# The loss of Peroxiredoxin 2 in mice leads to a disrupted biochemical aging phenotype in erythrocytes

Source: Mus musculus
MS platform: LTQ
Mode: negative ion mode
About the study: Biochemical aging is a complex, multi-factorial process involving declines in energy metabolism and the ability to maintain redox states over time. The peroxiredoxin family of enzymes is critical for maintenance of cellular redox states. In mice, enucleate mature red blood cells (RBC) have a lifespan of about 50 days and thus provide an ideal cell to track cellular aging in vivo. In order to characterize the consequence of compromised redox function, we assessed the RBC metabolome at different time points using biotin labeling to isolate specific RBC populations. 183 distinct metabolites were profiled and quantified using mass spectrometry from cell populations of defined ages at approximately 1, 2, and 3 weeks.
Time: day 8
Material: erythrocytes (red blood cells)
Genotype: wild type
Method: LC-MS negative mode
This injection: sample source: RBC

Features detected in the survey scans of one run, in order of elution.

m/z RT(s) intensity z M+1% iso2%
410.3 332 5.4e3 - - -
218.2 332 4.7e3 - - -
583.5 332 4.7e3 - - -
905.3 332 4.6e3 - - -
492.9 332 4.4e3 - - -
817.8 333 1.2e4 - - -
788.7 333 8.3e3 - - -
679.3 333 6.8e3 - - -
370.5 333 6.5e3 - - -
472.1 333 6.3e3 - - -
537.7 333 5.4e3 - - -
706.9 333 5.4e3 - - -
696.5 333 5.3e3 - - -
503.5 333 4.5e3 - - -
436.3 333 4.0e3 - - -
768.8 333 4.0e3 - - -
868.0 333 1.0e4 - - -
792.6 333 8.0e3 - - -
689.1 333 6.0e3 - - -
238.4 333 5.7e3 - - -
555.8 333 4.9e3 - - -
160.2 333 4.5e3 - - -
208.2 334 9.6e3 - - -
645.7 334 9.6e3 - - -
870.4 334 6.6e3 - - -
679.8 334 6.2e3 - - -
443.9 334 6.1e3 - - -
465.0 334 5.9e3 - - -
675.8 334 5.5e3 - - -
607.7 334 5.3e3 - - -
856.9 334 5.3e3 - - -
901.9 334 5.0e3 - - -
678.4 334 4.5e3 - - -
432.4 334 4.3e3 - - -
885.3 334 9.3e3 - - -
762.7 334 9.3e3 - - -
273.2 334 7.5e3 - - -
889.3 334 5.2e3 - - -
880.7 334 5.1e3 - - -
100.2 334 4.5e3 - - -
384.4 334 4.0e3 - - -
506.5 334 1.2e4 - - -
740.5 334 1.2e4 - - -
448.5 334 1.1e4 - - -
324.2 334 7.4e3 - - -
483.5 334 5.9e3 - - -
823.4 334 5.6e3 - - -
495.5 334 3.7e3 - - -
778.4 335 1.5e4 - - -
242.2 335 1.2e4 - - -
460.5 335 9.8e3 - - -
595.4 335 7.0e3 - - -
868.6 335 6.6e3 - - -
376.2 335 6.5e3 - - -
774.6 335 6.5e3 - - -
848.4 335 6.3e3 - - -
748.6 335 5.2e3 - - -
652.7 335 4.9e3 - - -
513.3 335 4.0e3 - - -
142.1 335 2.9e3 - - -
836.4 335 1.5e4 - - -
805.6 335 1.5e4 - - -
144.2 335 1.3e4 - - -
476.4 335 1.2e4 - - -
181.1 335 9.8e3 - - -
408.4 335 9.1e3 - - -
621.6 335 8.1e3 - - -
391.4 335 7.6e3 - - -
388.5 335 5.6e3 - - -
724.4 335 4.5e3 - - -
475.5 336 1.3e4 - - -
680.7 336 1.1e4 - - -
681.7 336 8.1e3 1 66 -
773.6 336 7.9e3 - - -
287.3 336 6.5e3 - - -
709.6 336 6.4e3 - - -
708.1 336 6.0e3 - - -
824.4 336 5.7e3 - - -
224.5 336 5.7e3 - - -
396.5 336 4.8e3 - - -
758.4 336 4.0e3 - - -
192.0 336 2.9e3 - - -
373.5 336 1.3e4 - - -
792.1 336 1.3e4 - - -
334.3 336 1.3e4 - - -
329.5 336 1.2e4 - - -
138.2 336 1.1e4 - - -
877.6 336 1.0e4 - - -
847.3 336 9.8e3 - - -
177.2 336 9.5e3 - - -
684.9 336 7.9e3 - - -
605.1 336 7.7e3 - - -
260.0 336 7.1e3 - - -
479.1 336 5.9e3 - - -
768.3 336 5.6e3 - - -
488.8 336 5.4e3 - - -
695.9 336 5.3e3 - - -
757.4 336 4.7e3 - - -
744.6 336 1.5e4 - - -
356.3 336 1.4e4 - - -
130.2 336 1.3e4 - - -
505.6 336 1.2e4 - - -
888.3 336 1.0e4 - - -
437.3 336 9.3e3 - - -
838.0 336 5.8e3 - - -
585.3 336 5.6e3 - - -
136.2 337 1.4e4 - - -
441.5 337 1.4e4 - - -
779.6 337 1.2e4 - - -
342.6 337 1.2e4 - - -
369.6 337 1.1e4 - - -
716.5 337 1.1e4 - - -
593.7 337 1.0e4 - - -
387.4 337 1.0e4 - - -
412.2 337 1.0e4 - - -
732.9 337 9.7e3 - - -
826.1 337 9.2e3 - - -
484.0 337 8.5e3 - - -
692.6 337 8.3e3 - - -
510.5 337 7.3e3 - - -
530.4 337 4.7e3 - - -
196.2 337 4.7e3 - - -
398.9 337 1.5e4 - - -
878.3 337 1.4e4 - - -
350.3 337 1.2e4 - - -
433.3 337 1.1e4 - - -
630.4 337 1.1e4 - - -
678.5 337 1.0e4 - - -
441.1 337 9.6e3 - - -
513.3 337 8.8e3 - - -
174.2 337 8.5e3 - - -
741.6 337 8.0e3 - - -
480.5 338 1.5e4 - - -
210.3 338 1.3e4 - - -
562.5 338 1.1e4 - - -
395.6 338 1.1e4 - - -
442.5 338 9.7e3 - - -
194.3 338 9.5e3 - - -
352.6 338 9.1e3 - - -
216.3 338 8.2e3 - - -
427.7 338 7.0e3 - - -
618.3 338 5.5e3 - - -
245.1 338 1.5e4 - - -
765.5 338 1.2e4 - - -
632.9 338 1.1e4 - - -
411.4 338 9.0e3 - - -
677.0 338 7.2e3 - - -
588.4 338 5.4e3 - - -
932.4 338 5.0e3 - - -
812.5 338 4.7e3 - - -
670.3 338 3.1e3 - - -
477.4 338 1.5e4 - - -
883.1 338 1.2e4 - - -
861.2 338 1.0e4 - - -
695.4 338 9.7e3 - - -
904.6 338 9.1e3 - - -
901.4 338 8.9e3 - - -
237.1 338 8.9e3 - - -
471.2 338 5.9e3 - - -
849.3 338 5.6e3 - - -
918.7 338 3.5e3 - - -
893.0 338 3.5e3 - - -
538.7 339 1.4e4 - - -
858.8 339 1.2e4 - - -
128.2 339 6.2e3 - - -
522.6 339 4.9e3 - - -
613.0 339 4.2e3 - - -
401.6 339 1.2e4 - - -
429.4 339 1.2e4 - - -
249.3 339 1.0e4 - - -
903.6 339 9.3e3 - - -
369.3 339 9.3e3 - - -
616.1 339 9.2e3 - - -
629.1 339 8.8e3 - - -
556.1 339 7.8e3 - - -
226.4 339 7.7e3 - - -
655.2 339 7.3e3 - - -
361.6 339 6.4e3 - - -
571.0 339 6.3e3 - - -
436.5 339 5.5e3 - - -
864.2 339 5.2e3 - - -
768.3 339 4.7e3 - - -
224.1 339 3.4e3 - - -
169.2 340 1.2e4 - - -
776.5 340 1.1e4 - - -
804.5 340 1.1e4 - - -
343.4 340 1.0e4 - - -
354.9 340 9.7e3 - - -
341.4 340 8.6e3 - - -
375.1 340 7.3e3 - - -
192.2 340 6.1e3 - - -
555.2 340 5.7e3 - - -
292.0 340 3.6e3 - - -
581.4 340 3.2e3 - - -
449.4 340 3.2e3 - - -
423.4 340 1.4e4 - - -
288.4 340 1.1e4 - - -
176.2 340 9.3e3 - - -
720.8 340 8.4e3 - - -
890.2 340 8.1e3 - - -
387.2 340 6.5e3 - - -
223.2 340 5.7e3 - - -
491.4 340 4.7e3 - - -
687.2 340 4.5e3 - - -
803.4 340 3.7e3 - - -
349.4 340 1.3e4 - - -
836.6 340 1.1e4 - - -
526.2 340 1.1e4 - - -
348.5 340 1.0e4 - - -
386.2 340 8.0e3 - - -
707.4 340 6.6e3 - - -
782.5 340 5.5e3 - - -
461.7 340 5.0e3 - - -
693.3 340 4.9e3 - - -
268.4 340 4.6e3 - - -
463.5 340 4.3e3 - - -
310.7 341 1.3e4 - - -
694.8 341 9.0e3 - - -
390.6 341 7.0e3 - - -
691.3 341 6.7e3 - - -
357.7 341 4.9e3 - - -
373.0 341 1.4e4 - - -
644.6 341 1.3e4 - - -
667.6 341 1.0e4 - - -
352.5 341 7.3e3 - - -
376.3 341 6.2e3 - - -
830.0 341 5.5e3 - - -
697.9 341 5.2e3 - - -
427.3 341 4.5e3 - - -
308.6 341 3.6e3 - - -
819.3 342 1.4e4 - - -
168.2 342 1.0e4 - - -
778.8 342 9.7e3 - - -
374.4 342 8.9e3 - - -
452.4 342 8.6e3 - - -
370.3 342 5.4e3 - - -
811.1 342 5.4e3 - - -
653.4 342 5.3e3 - - -
521.6 342 5.1e3 - - -
674.5 342 5.0e3 - - -
869.3 342 8.3e3 - - -
263.2 342 7.4e3 - - -
637.9 342 7.1e3 - - -
457.4 342 5.5e3 - - -
608.6 342 5.3e3 - - -
722.7 342 4.7e3 - - -
389.3 342 3.7e3 - - -
826.5 342 3.0e3 - - -
667.2 342 8.4e3 - - -
582.4 342 5.3e3 - - -
465.6 342 4.9e3 - - -
416.3 342 4.0e3 - - -
140.4 342 3.9e3 - - -
372.7 343 1.4e4 - - -
806.5 343 1.3e4 - - -
746.7 343 1.1e4 - - -
516.1 343 7.3e3 - - -
246.2 343 5.1e3 - - -
414.1 343 4.5e3 - - -
698.5 343 3.8e3 - - -
633.7 343 9.3e3 - - -
693.8 343 9.2e3 - - -
399.6 343 7.8e3 - - -
483.5 343 7.0e3 - - -
360.3 343 6.5e3 - - -
676.5 343 5.9e3 - - -
296.4 343 5.9e3 - - -
433.4 343 4.7e3 - - -
780.3 343 4.7e3 - - -
842.7 343 4.5e3 - - -
506.6 344 1.3e4 - - -
526.4 344 1.1e4 - - -
391.1 344 6.9e3 - - -
100.2 344 6.8e3 - - -
202.2 344 5.8e3 - - -
384.3 344 4.7e3 - - -
203.2 344 4.1e3 - - -
891.3 344 3.8e3 - - -
458.0 344 3.3e3 - - -
328.5 344 1.1e4 - - -
666.6 344 8.4e3 - - -
945.8 344 4.0e3 - - -
872.4 344 1.4e4 - - -
694.9 344 1.1e4 - - -
668.4 344 7.8e3 - - -
848.3 344 7.8e3 - - -
195.1 344 7.7e3 - - -
401.5 344 7.3e3 - - -
889.1 344 7.0e3 - - -
520.5 344 6.7e3 - - -
702.9 344 5.8e3 - - -
400.3 345 1.2e4 - - -
883.4 345 1.1e4 - - -
747.5 345 1.1e4 - - -
338.5 345 8.1e3 - - -
529.4 345 7.1e3 - - -
606.6 345 6.2e3 - - -
422.4 345 6.1e3 - - -
854.5 345 6.0e3 - - -
265.3 345 5.3e3 - - -
679.5 345 5.1e3 - - -
610.2 345 5.0e3 - - -
618.9 345 4.5e3 - - -
588.4 345 4.2e3 - - -
797.2 345 3.0e3 - - -
792.5 345 1.3e4 - - -
326.4 345 1.2e4 - - -
882.4 345 1.2e4 - - -
452.4 345 1.2e4 - - -
623.8 345 8.2e3 - - -
688.6 345 6.4e3 - - -
677.6 345 6.0e3 - - -
743.2 345 5.3e3 - - -
617.9 345 3.9e3 - - -
466.3 345 3.2e3 - - -
497.9 346 1.2e4 - - -
313.4 346 1.1e4 - - -
354.7 346 1.1e4 - - -
749.4 346 8.0e3 - - -
436.4 346 7.6e3 - - -
705.6 346 6.5e3 - - -
385.3 346 6.2e3 - - -
463.6 346 5.9e3 - - -
294.3 346 5.8e3 - - -
690.2 346 4.6e3 - - -
735.7 346 4.5e3 - - -
359.3 346 1.4e4 - - -
593.9 346 1.3e4 - - -
442.7 346 1.2e4 - - -
396.7 346 8.5e3 - - -
806.9 346 8.1e3 - - -
592.6 346 6.2e3 - - -
534.3 346 5.2e3 - - -
830.0 346 4.5e3 - - -
499.3 346 3.3e3 - - -
308.4 346 3.1e3 - - -
725.5 346 2.9e3 - - -
862.4 346 1.4e4 - - -
418.6 346 1.1e4 - - -
580.1 346 9.5e3 - - -
638.6 346 8.7e3 - - -
465.0 346 5.5e3 - - -
449.5 346 5.4e3 - - -
358.3 346 5.0e3 - - -
744.5 346 5.0e3 - - -
266.3 346 5.0e3 - - -
733.6 346 4.6e3 - - -
508.5 346 4.3e3 - - -
682.2 346 4.2e3 - - -
630.8 346 3.6e3 - - -
627.3 347 1.2e4 - - -
843.9 347 1.1e4 - - -
235.2 347 8.4e3 - - -
720.5 347 8.1e3 - - -
707.2 347 7.2e3 - - -
666.0 347 6.2e3 - - -
240.2 347 6.0e3 - - -
691.7 347 5.1e3 - - -
377.3 347 4.5e3 - - -
541.7 347 4.1e3 - - -
578.6 347 3.1e3 - - -
336.4 347 3.0e3 - - -
510.4 347 1.4e4 - - -
231.1 347 8.8e3 - - -
689.7 347 7.5e3 1 69 -
538.6 347 6.1e3 - - -
706.5 347 6.0e3 - - -
867.7 347 5.5e3 - - -
639.2 347 4.6e3 - - -
395.7 347 4.5e3 - - -
482.2 347 4.5e3 - - -
324.6 347 3.6e3 - - -
881.8 348 1.3e4 - - -
444.3 348 1.2e4 - - -
397.4 348 9.1e3 - - -
767.4 348 9.1e3 - - -
709.5 348 7.9e3 - - -
369.4 348 5.6e3 - - -
855.7 348 5.6e3 - - -
467.5 348 5.5e3 - - -
394.8 348 4.8e3 - - -
715.6 348 3.3e3 - - -
794.4 348 1.3e4 - - -
201.2 348 1.3e4 - - -
420.5 348 1.2e4 - - -
353.4 348 1.2e4 - - -
723.1 348 1.1e4 - - -
343.1 348 1.1e4 - - -
410.6 348 9.4e3 1 39 -
383.3 348 7.7e3 - - -
707.8 348 7.1e3 - - -
429.3 348 5.5e3 - - -
658.7 348 4.1e3 - - -
393.6 348 8.4e3 - - -
682.6 348 7.0e3 - - -
655.5 348 6.8e3 - - -
424.3 348 6.7e3 - - -
431.4 348 6.0e3 - - -
501.3 348 5.6e3 - - -
669.8 348 3.6e3 - - -
